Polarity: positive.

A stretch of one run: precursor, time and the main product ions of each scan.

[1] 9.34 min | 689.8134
# m/z	I(rel) %
99.0795	42.97
115.0736	25.15
117.0919	100.00
175.1335	45.75
186.1221	21.19
233.1751	35.25
243.8258	22.78
247.8297	31.08
248.1647	24.35
402.2575	22.78
438.2908	21.58
447.2916	21.39
453.2942	27.12
621.4050	23.36
686.7905	64.16
687.1237	95.07
687.4570	55.66
687.7866	41.19

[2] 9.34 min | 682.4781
# m/z	I(rel) %
99.0818	54.15
101.0975	29.06
108.0859	51.18
115.0748	73.59
117.0897	97.70
175.1323	79.89
186.1256	48.52
195.1485	43.58
233.1747	47.55
244.1693	36.98
267.1815	28.06
277.1968	30.71
313.1973	31.68
387.2318	35.31
505.3402	40.94
563.3760	54.82
678.7910	100.00
679.4628	42.58

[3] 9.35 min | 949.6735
# m/z	I(rel) %
101.0965	52.83
117.0903	78.37
175.1329	48.12
215.1455	53.17
244.1680	56.45
273.1868	81.79
302.2095	86.04
331.2297	51.07
447.2910	58.06
505.3380	58.84
563.3737	54.00
679.4594	62.60
737.4988	65.19
793.5262	43.58
795.5425	64.40
945.6386	99.02
946.1427	100.00
946.6387	43.09

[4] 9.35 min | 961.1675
# m/z	I(rel) %
115.0763	0.97
117.0903	1.34
157.1207	0.98
175.1328	1.05
233.1773	1.09
262.1977	1.10
447.2893	0.73
505.3340	0.76
563.3758	0.72
680.4680	0.82
737.5111	0.89
795.5391	0.90
957.6606	0.78
958.1880	4.88
958.6876	3.74
959.1899	2.09
959.6614	19.61
961.1667	100.00

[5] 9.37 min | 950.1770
# m/z	I(rel) %
99.0809	62.74
117.0906	100.00
175.1322	64.60
186.1233	54.30
215.1456	71.92
244.1658	71.92
273.1902	73.97
360.2481	61.23
447.2972	60.11
505.3330	68.75
563.3769	63.67
621.4247	79.98
679.4598	83.35
737.5019	74.37
795.5452	69.09
853.5848	57.32
946.1391	79.79
946.6412	55.42

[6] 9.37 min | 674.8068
# m/z	I(rel) %
87.0431	34.57
99.0805	33.42
108.0873	47.58
117.0918	75.34
137.1045	36.55
157.1233	40.80
166.1290	32.01
175.1319	98.29
233.1727	59.47
267.1799	29.74
389.2497	50.44
445.2789	31.15
447.2978	36.55
466.2993	31.15
607.4075	28.91
672.1119	97.75
672.4505	94.63
672.7823	100.00

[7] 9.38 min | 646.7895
# m/z	I(rel) %
99.0811	52.64
108.0857	63.96
115.0751	64.89
117.0916	63.72
157.1203	54.10
166.1321	42.07
175.1316	100.00
186.1259	56.01
233.1755	48.56
247.8329	47.12
267.1747	42.07
273.1854	49.05
389.2515	36.30
447.2951	56.74
505.3331	57.47
621.4214	52.64
643.4253	39.18
643.7686	50.00

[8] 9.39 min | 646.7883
# m/z	I(rel) %
108.0855	59.28
115.0733	42.31
117.0915	78.52
137.1068	45.19
166.1286	55.47
175.1314	51.90
215.1498	54.79
233.1722	41.02
267.1776	66.36
273.1920	63.13
305.8720	48.07
331.2138	39.75
389.2516	63.13
447.2932	91.02
505.3361	100.00
563.3694	46.80
621.4175	79.49
643.7708	39.43

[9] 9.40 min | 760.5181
# m/z	I(rel) %
99.0814	7.05
115.0743	6.65
117.0905	11.19
133.0865	6.60
175.1328	9.62
195.1496	4.08
233.1752	5.26
291.8434	4.19
389.2518	3.58
563.3769	3.80
624.4038	3.19
711.4749	5.82
756.5121	6.21
756.8486	7.89
757.0292	3.47
758.5381	5.82
758.8517	4.14
760.5114	100.00

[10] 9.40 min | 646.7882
# m/z	I(rel) %
81.0309	61.55
99.0801	82.52
108.0875	57.39
115.0760	54.32
117.0906	100.00
137.1063	64.26
166.1284	63.58
175.1311	97.29
186.1228	83.19
215.1471	69.09
233.1739	51.90
267.1772	72.89
286.8552	54.63
331.2243	52.24
389.2534	66.70
447.2965	80.44
563.3796	63.94
621.4291	55.36

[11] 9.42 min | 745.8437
# m/z	I(rel) %
99.0782	2.91
101.0961	4.59
117.0923	4.44
175.1348	4.08
233.1734	7.45
244.1670	3.47
247.8309	4.90
453.2969	3.27
482.3060	3.01
549.3799	2.96
697.1391	3.72
741.4977	4.49
741.8291	9.64
742.1610	4.13
742.5245	4.08
743.8527	3.32
744.1869	3.16
745.8352	100.00

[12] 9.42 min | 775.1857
# m/z	I(rel) %
99.0773	3.14
101.0938	2.57
117.0921	5.88
175.1327	3.76
195.1492	4.82
206.1368	3.14
273.1889	2.70
679.4623	3.18
697.1382	2.70
716.1526	3.98
716.4655	3.85
720.8132	3.18
721.1415	3.23
771.5313	2.92
771.5950	3.32
773.2004	7.39
773.5383	6.95
775.1887	100.00

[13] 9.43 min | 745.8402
# m/z	I(rel) %
99.0805	4.39
101.0959	5.65
115.0749	4.81
117.0901	5.18
137.1107	3.97
175.1336	5.14
224.1713	3.69
302.2091	3.88
447.2889	4.34
621.4072	3.83
687.1215	3.92
697.1365	4.39
737.5071	4.43
741.8391	8.36
742.5118	5.60
743.5469	3.78
744.1783	7.24
745.8358	100.00

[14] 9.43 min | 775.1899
# m/z	I(rel) %
101.0959	3.20
103.0728	3.32
115.0767	2.85
117.0929	9.50
143.1095	2.98
175.1319	4.01
177.1188	3.58
233.1722	5.44
273.1913	4.53
563.3708	2.50
716.1457	2.55
716.4934	3.45
771.4901	5.57
772.5245	3.97
772.8711	2.42
773.5361	12.90
773.6620	2.72
775.1890	100.00

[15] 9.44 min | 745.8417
# m/z	I(rel) %
99.0792	2.68
101.0945	1.94
117.0896	5.20
137.1038	2.15
157.1250	1.99
175.1316	7.93
206.1412	2.01
215.1641	1.94
233.1804	3.24
447.2927	2.27
505.3416	2.55
741.8371	3.68
742.0309	2.66
742.1587	3.42
742.4987	1.97
743.8543	4.60
744.1869	7.93
745.8361	100.00

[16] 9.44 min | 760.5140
# m/z	I(rel) %
99.0808	3.77
108.0854	3.21
117.0900	6.63
157.1216	3.74
175.1374	2.99
176.1291	1.99
233.1742	2.31
271.1469	2.18
331.2144	3.08
446.2891	2.09
447.2944	2.12
504.3208	2.46
648.7799	2.12
745.8492	2.59
750.5286	2.27
758.5256	5.45
758.8575	4.43
760.5122	100.00

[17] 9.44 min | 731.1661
# m/z	I(rel) %
87.0444	5.82
99.0815	6.60
101.0954	4.78
108.0832	5.03
117.0928	5.42
137.1068	5.47
166.1297	3.50
233.1740	4.09
273.1855	3.99
312.2060	3.55
371.2495	4.93
727.1597	7.39
727.4935	8.13
727.8276	9.56
728.1544	5.57
729.1702	3.50
729.5118	7.05
731.1591	100.00

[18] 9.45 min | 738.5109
# m/z	I(rel) %
81.0320	31.67
87.0458	28.74
99.0798	53.96
117.0910	42.24
157.1207	46.34
175.1329	61.57
186.1255	45.75
233.1747	39.60
447.2914	30.20
561.3604	27.56
682.1351	87.99
682.4683	87.99
682.7927	100.00
683.1315	47.22
735.4908	39.31
736.1541	45.17
736.4924	25.81
738.5031	34.89

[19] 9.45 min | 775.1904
# m/z	I(rel) %
108.0837	2.58
117.0927	2.24
175.1338	2.41
233.1756	7.97
237.1566	2.28
273.1888	3.88
291.2180	2.33
301.7076	2.63
438.2913	2.54
510.8042	2.33
697.4824	3.53
716.4865	2.80
721.8343	2.71
771.5644	2.63
772.0725	2.54
773.1955	6.16
773.5381	9.44
775.1896	100.00

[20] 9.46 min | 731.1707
# m/z	I(rel) %
99.0786	7.55
108.0859	8.49
115.0737	7.26
117.0903	12.40
157.1243	4.21
175.1326	9.65
273.1948	4.33
347.2439	4.50
375.2299	4.15
648.4409	5.03
679.4583	5.38
681.4625	3.92
727.1557	9.30
727.4946	6.03
728.8156	4.74
729.4974	5.97
729.5303	5.44
731.1614	100.00

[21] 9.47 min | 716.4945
# m/z	I(rel) %
81.0273	9.01
99.0830	14.60
108.0855	11.51
117.0925	19.76
186.1212	6.34
215.1439	12.68
233.1733	6.92
291.2211	7.59
389.2490	6.09
563.3753	7.34
621.4093	6.59
663.1197	8.09
697.4717	6.59
712.4838	17.26
712.8151	32.20
713.0076	7.84
713.1621	7.09
716.4863	100.00

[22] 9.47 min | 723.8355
# m/z	I(rel) %
99.0820	44.51
117.0916	100.00
159.1357	29.47
166.1266	31.35
175.1318	54.54
233.1748	66.16
419.2657	32.59
438.2910	34.47
621.4271	30.40
666.7866	29.15
667.4589	67.38
667.7877	48.27
668.1251	31.35
720.8070	45.14
721.1454	95.31
721.4790	74.61
721.8218	55.81
722.1465	53.91

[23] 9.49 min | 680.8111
# m/z	I(rel) %
87.0447	31.49
99.0819	54.98
108.0864	43.26
115.0761	36.74
117.0911	100.00
175.1325	69.48
233.1746	32.50
273.1870	50.00
389.2496	27.76
447.2894	29.00
505.3348	48.24
563.3735	62.26
621.4119	64.99
677.4435	60.50
677.7875	33.01
678.1231	30.49
678.4501	53.52
680.8143	49.51

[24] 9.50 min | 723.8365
# m/z	I(rel) %
99.0814	38.65
115.0751	32.28
117.0901	96.14
175.1322	54.00
388.2388	35.13
433.2791	37.38
489.3210	45.36
540.3649	33.54
563.3840	32.28
667.1174	37.38
667.4489	62.30
667.7797	100.00
668.1223	57.18
679.4564	36.43
720.8085	75.39
721.1470	63.57
721.4802	37.70
722.1620	31.96

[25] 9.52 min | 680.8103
# m/z	I(rel) %
99.0777	57.13
108.0843	74.71
117.0916	90.67
137.1049	57.71
175.1339	68.12
215.1455	75.29
244.1661	56.05
301.1988	57.71
389.2543	62.65
438.2848	76.37
447.2936	81.30
489.3292	74.17
505.3358	74.17
563.3713	74.17
621.4172	75.29
677.4590	85.69
677.7888	100.00
678.1431	56.05

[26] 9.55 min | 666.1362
# m/z	I(rel) %
101.0968	48.24
108.0865	63.87
115.0743	90.58
117.0911	100.00
137.1076	57.13
166.1271	51.22
175.1348	61.72
186.1224	50.68
215.1530	71.44
233.1766	83.54
273.1897	66.02
389.2512	82.23
447.2896	88.13
505.3300	60.64
563.3783	59.81
621.4199	73.88
662.7785	52.00
663.1169	67.38

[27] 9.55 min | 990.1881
# m/z	I(rel) %
99.0799	0.84
175.1388	0.82
255.1894	1.10
505.3420	1.60
563.3677	0.84
621.4322	1.56
679.4517	1.20
737.4996	2.18
795.5535	0.96
853.5927	1.08
911.6284	0.98
981.8443	0.84
986.6981	1.06
987.2229	3.54
987.7089	3.73
988.1604	2.62
988.6826	13.58
990.1882	100.00

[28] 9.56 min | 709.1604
# m/z	I(rel) %
81.0316	24.29
115.0748	36.33
117.0918	56.15
157.1221	24.29
233.1723	30.91
243.1564	25.71
267.1791	36.55
273.1853	27.12
389.2473	26.42
402.2648	24.06
447.3016	35.13
453.2988	25.24
525.3498	27.12
706.1350	61.57
706.4745	100.00
706.8014	59.67
707.1387	46.46
707.4761	46.70

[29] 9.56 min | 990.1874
# m/z	I(rel) %
233.1753	1.47
360.2415	0.75
505.3371	1.22
552.6301	0.93
607.4094	0.81
621.4388	1.37
737.5152	0.73
796.5361	0.79
911.6420	1.20
986.7731	0.79
987.2074	4.21
987.6620	0.93
987.7056	3.32
987.7600	0.93
987.9608	0.79
988.2231	4.36
988.6824	10.65
990.1855	100.00

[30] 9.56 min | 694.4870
# m/z	I(rel) %
99.0814	28.49
115.0763	28.98
117.0936	40.58
175.1314	36.47
215.1504	24.40
233.1731	22.71
291.2173	36.23
301.2004	26.32
409.2696	19.81
431.2789	28.98
438.2855	20.29
447.2917	34.55
459.3019	23.67
691.4645	83.59
691.7983	100.00
692.1316	71.24
692.4648	58.45
692.9585	23.19

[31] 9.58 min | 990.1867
# m/z	I(rel) %
101.0959	1.00
157.1205	1.15
175.1299	0.85
233.1770	0.87
312.7371	0.89
621.4014	1.00
622.4434	0.96
716.4869	1.00
737.4951	1.68
795.5470	1.36
797.5770	0.85
969.6821	1.77
987.2145	2.58
987.7198	1.98
988.2066	2.89
988.5006	1.81
988.6783	11.75
990.1888	100.00

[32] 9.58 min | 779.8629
# m/z	I(rel) %
99.0808	3.89
117.0906	6.36
157.1227	3.70
223.1591	3.50
233.1761	4.61
273.1824	3.70
448.2986	3.50
668.1240	3.96
678.4463	3.50
725.4823	5.32
731.1623	9.22
775.5266	4.61
775.8555	8.83
776.1910	6.95
776.5266	4.61
777.5255	5.91
778.2152	7.01
779.8620	100.00

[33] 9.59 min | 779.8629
# m/z	I(rel) %
87.0429	3.75
117.0929	4.75
233.1729	4.43
447.2849	2.90
563.3654	3.27
583.3710	3.01
667.4424	3.43
722.1560	3.64
730.8275	4.43
731.1697	5.65
775.8557	3.11
776.1783	3.91
776.5444	5.91
776.8053	3.85
777.5611	4.28
777.8772	3.38
778.2021	6.81
779.8597	100.00

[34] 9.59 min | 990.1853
# m/z	I(rel) %
99.0814	1.01
117.0897	1.24
233.1767	1.47
302.2079	0.95
561.3572	0.82
563.3767	0.82
622.4284	1.16
679.4672	1.33
795.5385	1.94
853.5956	1.03
911.6357	1.56
947.5303	0.82
987.2308	2.06
987.7058	4.12
988.2070	1.64
988.5623	0.92
988.6763	10.54
990.1880	100.00

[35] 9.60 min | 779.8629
# m/z	I(rel) %
117.0898	2.76
157.1230	3.57
175.1307	4.88
233.1741	2.63
489.8328	2.59
623.3904	2.72
725.4785	3.10
726.5015	3.27
730.8227	3.48
731.1618	3.57
775.5263	5.61
775.8464	5.82
776.1878	6.07
776.8513	3.06
777.0452	3.44
777.5145	2.55
777.8851	4.67
779.8606	100.00

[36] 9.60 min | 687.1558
# m/z	I(rel) %
101.0929	17.99
108.0851	41.59
117.0933	45.23
157.1163	29.51
161.1192	24.72
175.1335	57.33
215.1519	46.62
233.1723	30.62
244.1659	34.28
291.2213	25.84
667.4545	19.95
667.7933	51.69
668.1245	19.95
679.4547	18.54
683.1362	25.84
683.4659	100.00
683.8025	42.99
685.4490	48.31

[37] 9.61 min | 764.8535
# m/z	I(rel) %
117.0924	11.03
233.1734	9.25
244.1665	7.58
302.2014	7.13
325.2714	5.80
389.2552	7.58
505.3264	7.25
563.3797	6.02
667.7774	8.58
679.4620	5.68
716.4824	9.70
745.8183	6.13
760.5236	8.36
760.8491	43.68
761.1799	41.36
761.5164	20.62
761.8474	8.13
764.8470	100.00

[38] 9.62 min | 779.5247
# m/z	I(rel) %
115.0769	4.09
117.0884	7.54
175.1371	4.15
197.1133	3.51
215.1509	4.22
243.1546	3.64
343.2125	3.32
505.3324	4.22
519.3303	3.51
577.3694	3.45
730.8243	6.26
731.5123	3.51
775.5290	10.41
775.8668	5.62
776.1889	4.67
777.5274	9.90
777.8861	9.20
779.5241	100.00

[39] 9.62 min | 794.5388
# m/z	I(rel) %
117.0919	3.80
233.1759	4.61
253.1713	3.14
313.2060	2.69
716.8322	2.99
717.1502	2.99
730.8406	3.09
736.1630	3.30
790.5247	4.71
790.8490	4.36
791.1888	3.04
791.5657	3.30
792.0598	4.10
792.1214	3.09
792.5516	11.10
792.8698	5.52
793.0369	3.50
794.5371	100.00

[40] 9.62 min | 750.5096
# m/z	I(rel) %
99.0817	6.64
115.0761	4.54
117.0895	8.04
233.1770	6.57
496.3355	4.40
563.3806	4.40
701.4511	4.61
730.8285	6.01
731.1608	6.92
731.5003	6.92
746.1758	4.54
746.5076	33.96
746.8376	18.80
747.1792	7.41
747.5100	12.85
748.5323	4.96
748.8504	5.59
750.5059	100.00

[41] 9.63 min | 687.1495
# m/z	I(rel) %
99.0788	49.06
101.0986	35.45
108.0842	34.29
115.0760	35.66
117.0911	70.89
137.1062	37.49
166.1279	33.41
175.1327	41.35
186.1209	34.53
215.1471	34.99
233.1767	56.58
273.1927	33.84
667.7842	51.59
679.4580	36.12
683.1310	39.53
683.4720	97.93
683.7993	36.36
685.4584	100.00

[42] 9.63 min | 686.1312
# m/z	I(rel) %
108.0875	4.87
117.0919	13.26
137.1070	7.35
175.1340	6.99
273.1905	4.78
389.2547	5.73
447.2893	5.95
505.3350	4.69
621.4225	5.05
667.4566	6.40
668.4542	4.74
682.1294	13.35
682.4659	100.00
682.7995	83.20
683.1354	34.59
683.4616	13.54
683.8076	5.86
686.1257	25.12

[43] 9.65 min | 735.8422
# m/z	I(rel) %
117.0898	25.80
137.1061	11.12
175.1269	16.74
233.1782	12.76
331.2250	10.98
447.2938	11.25
569.3809	38.96
570.3943	14.00
682.1301	13.17
682.4724	10.29
716.1540	15.09
716.4858	24.01
731.4924	13.31
731.8312	70.67
732.1666	44.46
732.4927	20.17
733.5155	17.43
735.8343	100.00

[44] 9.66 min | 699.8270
# m/z	I(rel) %
87.0442	42.02
99.0813	60.74
117.0900	51.42
137.1048	31.40
175.1321	28.34
215.1447	30.37
273.1907	29.61
331.2101	27.86
389.2507	36.45
505.3297	38.48
563.3799	31.13
696.4544	31.64
696.8013	93.65
696.9756	45.58
697.1417	100.00
697.4886	66.31
697.8059	34.42
698.0001	52.39

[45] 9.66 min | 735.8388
# m/z	I(rel) %
117.0897	10.87
157.1223	6.18
233.1736	7.47
329.1949	6.18
371.2441	6.38
563.3796	6.88
569.3867	12.26
621.4440	6.88
716.1460	6.68
716.4766	7.18
716.8301	7.08
731.5037	7.28
731.8328	40.26
732.1611	46.36
732.5051	31.10
733.5227	7.67
733.8327	7.47
735.8304	100.00

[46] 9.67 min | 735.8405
# m/z	I(rel) %
108.0875	7.26
117.0917	17.52
157.1260	10.25
195.1535	11.18
233.1726	11.98
682.1179	10.02
686.8041	8.06
716.1490	9.56
716.4716	13.71
716.8133	8.41
731.8371	45.04
732.1639	31.79
732.5101	21.42
733.0137	10.83
733.5102	11.98
733.8514	8.06
734.1880	7.72
735.8321	100.00

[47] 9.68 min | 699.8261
# m/z	I(rel) %
87.0454	58.98
99.0825	31.01
108.0867	36.01
117.0903	100.00
157.1231	41.99
175.1288	47.66
233.1770	58.98
267.1752	31.01
305.8684	41.99
447.2920	31.32
503.3123	36.33
505.3361	43.99
621.4149	54.35
679.4578	41.33
696.5102	32.01
696.8113	31.67
697.4838	93.02
697.9957	41.67

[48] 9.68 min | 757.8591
# m/z	I(rel) %
87.0443	15.23
99.0827	14.76
117.0900	17.61
157.1194	10.79
175.1342	14.92
177.1206	14.44
410.2628	10.47
526.3391	15.08
533.3515	10.47
701.4788	69.82
701.8123	100.00
702.1488	62.06
702.4762	29.52
754.1642	16.03
754.4950	19.36
754.8318	21.26
755.1729	20.63
755.5052	26.34

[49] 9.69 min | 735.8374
# m/z	I(rel) %
81.0320	8.51
99.0804	7.76
115.0740	7.08
157.1205	4.90
175.1346	17.02
233.1743	9.80
504.8816	4.90
521.3215	5.45
716.1450	5.85
731.8337	10.35
732.1624	15.19
732.5096	14.50
733.1703	5.45
733.5425	5.99
733.8514	5.79
734.1508	6.67
734.2120	6.20
735.8312	100.00

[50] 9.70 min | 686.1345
# m/z	I(rel) %
81.0318	13.00
87.0446	14.93
108.0856	8.99
117.0918	24.23
157.1237	12.93
166.1267	24.82
175.1312	15.01
186.1227	11.81
215.1437	9.14
233.1778	12.18
331.2067	9.88
447.2878	10.63
563.3779	13.23
679.4562	11.89
682.4662	30.75
682.7976	39.22
683.4809	9.36
686.1308	100.00

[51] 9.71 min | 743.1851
# m/z	I(rel) %
99.0813	43.33
117.0907	38.26
453.2852	27.61
482.3226	21.55
686.1315	37.04
686.4596	27.86
686.7977	56.64
687.1345	98.05
687.4708	48.90
687.7990	30.52
688.1410	30.03
739.4832	21.55
739.8174	21.55
740.1626	28.08
740.4991	76.51
740.8286	100.00
741.1671	44.80
741.5046	30.03

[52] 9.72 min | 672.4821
# m/z	I(rel) %
81.0321	33.96
99.0800	66.26
108.0859	32.06
115.0760	45.02
117.0919	100.00
137.1084	55.62
166.1290	59.86
175.1329	66.02
186.1236	33.54
195.1495	32.91
195.8061	51.37
215.1457	38.84
233.1744	57.13
505.3309	40.97
668.4587	44.80
668.7888	79.00
669.1218	30.79
670.9456	70.07

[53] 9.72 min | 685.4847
# m/z	I(rel) %
87.0436	25.29
99.0795	38.48
117.0917	28.76
137.1049	24.61
175.1320	52.34
233.1782	22.53
291.2192	20.45
344.9021	19.24
445.2729	19.41
447.2907	28.59
505.3369	22.01
622.4252	22.18
679.4600	37.96
681.9453	23.57
682.1287	77.98
682.4651	100.00
682.7962	63.09
683.1246	20.80

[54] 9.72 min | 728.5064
# m/z	I(rel) %
81.0331	14.43
115.0736	15.15
117.0903	32.69
175.1323	16.35
267.1786	21.15
335.2176	18.99
409.2607	21.15
409.7754	17.79
430.2787	19.95
438.2932	15.38
447.2922	17.79
665.4427	19.23
679.4587	13.94
687.4726	12.98
725.4864	59.62
725.8187	60.60
726.1578	100.00
726.4789	47.12

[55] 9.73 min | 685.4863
# m/z	I(rel) %
99.0818	22.71
108.0873	21.40
115.0769	18.92
117.0896	31.01
137.1063	26.34
175.1330	48.05
215.1477	27.08
233.1744	36.25
273.1898	18.63
305.8765	17.47
325.2204	18.48
447.3027	26.20
505.3300	25.17
621.4203	17.91
679.4583	21.40
682.1230	35.23
682.4648	100.00
683.1249	31.01

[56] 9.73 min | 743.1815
# m/z	I(rel) %
87.0447	15.27
101.0958	15.76
117.0922	17.41
175.1319	19.87
301.2001	13.95
305.8738	14.45
389.2435	13.95
447.2948	22.01
686.1389	17.90
686.4573	14.78
686.8014	100.00
687.1349	78.32
687.4670	31.52
687.8124	27.91
740.1649	19.87
740.5235	27.91
740.8300	29.22
741.1620	15.43

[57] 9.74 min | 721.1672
# m/z	I(rel) %
87.0438	10.60
99.0825	13.13
115.0781	17.46
117.0927	19.11
186.1245	17.46
244.1640	10.60
667.4491	17.61
667.7882	19.25
701.4786	14.48
702.1505	13.13
717.1562	53.14
717.4969	54.47
717.8229	16.41
718.4781	11.34
718.5192	10.60
719.4711	20.74
719.5103	47.47
721.1609	100.00

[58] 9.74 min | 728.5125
# m/z	I(rel) %
99.0788	36.06
117.0914	33.20
175.1306	56.98
257.8309	31.57
363.9176	32.37
395.2532	35.25
409.7683	37.30
460.2973	27.47
540.8469	30.74
554.3583	34.84
569.3829	27.47
583.3909	36.89
702.1552	51.22
725.4765	80.76
725.8183	100.00
726.1487	77.88
726.4878	66.80
726.8388	27.88

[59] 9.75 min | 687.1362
# m/z	I(rel) %
81.0325	1.41
99.0800	1.23
108.0856	1.81
115.0758	1.45
117.0913	1.91
137.1072	1.48
157.1234	2.38
175.1342	1.85
233.1738	1.84
305.8748	1.86
325.2240	1.30
409.2689	1.12
447.2928	1.50
621.4197	1.49
679.4724	1.22
685.1514	1.32
685.4637	1.93
687.1349	100.00

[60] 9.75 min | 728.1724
# m/z	I(rel) %
99.0832	30.20
117.0902	66.80
175.1355	37.57
201.1312	22.49
233.1744	23.49
244.1666	23.49
331.2067	33.54
395.2492	24.50
402.2541	27.17
433.2781	24.16
511.3308	29.20
619.3979	24.16
621.4234	24.50
725.4842	79.54
725.5399	30.88
725.8243	100.00
726.1509	68.80
726.5035	51.66

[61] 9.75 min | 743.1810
# m/z	I(rel) %
175.1334	21.31
311.1956	18.76
446.2907	19.31
475.3066	19.31
496.3314	26.59
505.3324	20.21
525.3503	19.49
621.4104	17.85
686.4547	28.42
686.8018	83.59
687.1362	100.00
687.4788	59.77
740.1624	49.37
740.5001	45.17
740.8147	25.32
741.1588	22.77
741.4859	21.50
741.5201	18.76

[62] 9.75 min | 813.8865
# m/z	I(rel) %
99.0820	12.62
431.2817	6.61
701.8000	6.61
756.5168	7.57
759.5019	8.77
759.8474	7.93
764.8443	7.33
765.1854	16.22
809.8758	12.86
810.2192	10.70
810.5526	8.29
811.0621	7.69
811.3042	12.74
811.8951	12.50
812.0623	10.94
812.0954	11.18
812.2339	24.52
813.8797	100.00

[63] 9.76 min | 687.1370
# m/z	I(rel) %
99.0817	1.45
108.0867	1.64
115.0758	1.09
117.0910	1.61
137.1094	1.05
175.1316	2.17
215.1491	1.23
233.1757	1.24
247.8273	1.26
325.2184	1.47
409.2674	1.09
447.2945	1.06
467.3090	1.10
505.3347	1.57
679.4613	1.41
685.1507	1.80
685.4683	2.29
687.1368	100.00

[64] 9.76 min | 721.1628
# m/z	I(rel) %
99.0815	5.34
117.0914	7.10
137.1089	4.38
175.1351	5.69
244.1605	3.70
273.1882	5.51
445.2809	7.28
667.8028	7.79
701.8074	6.31
716.8105	3.98
717.1534	8.64
717.4919	19.90
718.4659	3.70
718.5035	4.15
718.7246	8.64
719.1639	4.55
719.5026	8.53
721.1592	100.00

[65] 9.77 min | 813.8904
# m/z	I(rel) %
99.0817	5.31
137.1029	4.39
372.2560	4.46
566.8754	3.54
651.9364	3.70
701.4888	10.78
702.1517	5.77
716.4813	3.77
759.8577	4.31
765.1880	6.39
809.8688	7.39
811.0626	10.93
811.2966	5.77
811.5629	10.24
811.8184	4.23
811.8806	3.77
812.2300	10.85
813.8822	100.00

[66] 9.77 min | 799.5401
# m/z	I(rel) %
101.0959	8.46
117.0911	7.72
157.1233	7.47
453.2957	6.61
687.1306	6.86
750.5040	9.31
779.8549	13.60
780.1990	8.83
795.2418	9.19
795.5367	10.41
796.2131	15.56
796.5538	12.13
796.8036	10.04
797.0521	6.86
797.2032	6.86
797.5596	19.35
797.9041	16.54
799.5461	100.00

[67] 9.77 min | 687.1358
# m/z	I(rel) %
99.0812	1.57
108.0850	1.26
117.0926	2.56
175.1324	1.35
186.1242	1.48
233.1729	1.25
247.8293	1.14
267.1773	1.29
305.8754	1.19
389.2552	1.10
438.2931	1.19
447.2917	1.49
467.3112	1.05
621.4261	1.10
679.4654	1.78
685.1468	1.04
685.4540	1.96
687.1359	100.00

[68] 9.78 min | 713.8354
# m/z	I(rel) %
99.0790	15.38
166.1274	13.66
175.1319	35.18
331.2151	15.00
400.2643	19.62
409.2707	14.04
447.2920	19.23
467.3158	14.43
489.3027	15.00
686.8098	19.23
687.1411	19.04
687.4713	42.70
710.8113	64.21
710.9613	21.92
711.1407	100.00
711.4834	49.05
711.8178	62.30
712.1345	13.84

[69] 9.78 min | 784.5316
# m/z	I(rel) %
115.0757	16.38
175.1334	8.24
255.1618	6.13
687.4782	5.63
725.8128	8.95
731.1659	8.44
735.4844	5.83
735.8288	6.03
736.1639	5.83
765.5176	8.24
780.1955	13.06
780.5306	41.60
780.8607	23.41
781.1921	7.54
781.5317	7.14
782.5483	5.83
782.8736	9.25
784.5321	100.00

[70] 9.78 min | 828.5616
# m/z	I(rel) %
117.0912	5.14
380.2346	4.03
536.3618	3.68
721.1531	3.94
750.5040	4.45
765.1785	3.94
769.5103	8.39
769.8646	8.14
770.1943	6.93
780.5385	4.03
824.5627	5.31
824.8834	5.91
825.5682	6.85
826.2362	3.77
826.3047	4.62
826.5737	7.53
826.9215	6.42
828.5583	100.00

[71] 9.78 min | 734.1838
# m/z	I(rel) %
99.0812	18.31
108.0846	20.92
117.0899	24.15
175.1384	26.37
235.1601	16.91
313.2003	16.91
447.2853	17.50
679.4656	18.71
730.1642	19.12
730.2290	18.10
730.4857	41.85
730.8293	94.14
731.1561	100.00
731.4978	75.44
731.6090	17.91
731.8376	37.62
732.1643	20.92
734.1803	31.18

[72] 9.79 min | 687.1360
# m/z	I(rel) %
99.0820	0.97
108.0860	1.11
117.0921	1.46
175.1358	1.06
186.1240	1.52
215.1496	1.49
233.1774	1.24
244.1670	1.12
247.8305	1.51
325.2202	1.44
331.2230	0.97
467.3061	1.00
505.3351	1.30
621.4183	1.16
679.4567	1.41
685.1514	1.06
685.4490	1.89
687.1362	100.00

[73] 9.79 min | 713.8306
# m/z	I(rel) %
87.0456	25.22
99.0799	43.26
115.0733	39.55
117.0905	52.15
175.1345	24.07
208.1376	24.07
247.8307	24.35
267.1718	44.41
466.3015	32.08
467.3078	33.23
679.4645	32.08
687.1334	35.52
687.4612	25.22
687.8171	28.37
710.8118	100.00
711.1428	96.58
711.4765	93.12
711.8118	73.63

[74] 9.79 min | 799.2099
# m/z	I(rel) %
117.0934	5.21
489.3202	3.69
619.4020	4.20
687.1366	4.27
735.8375	4.85
750.1741	5.28
750.5165	5.72
779.8458	5.43
794.8717	8.69
795.1977	8.47
795.5421	10.85
795.8738	4.20
796.5405	7.09
796.8057	9.33
797.0524	9.55
797.2923	5.21
797.5518	14.98
799.2054	100.00
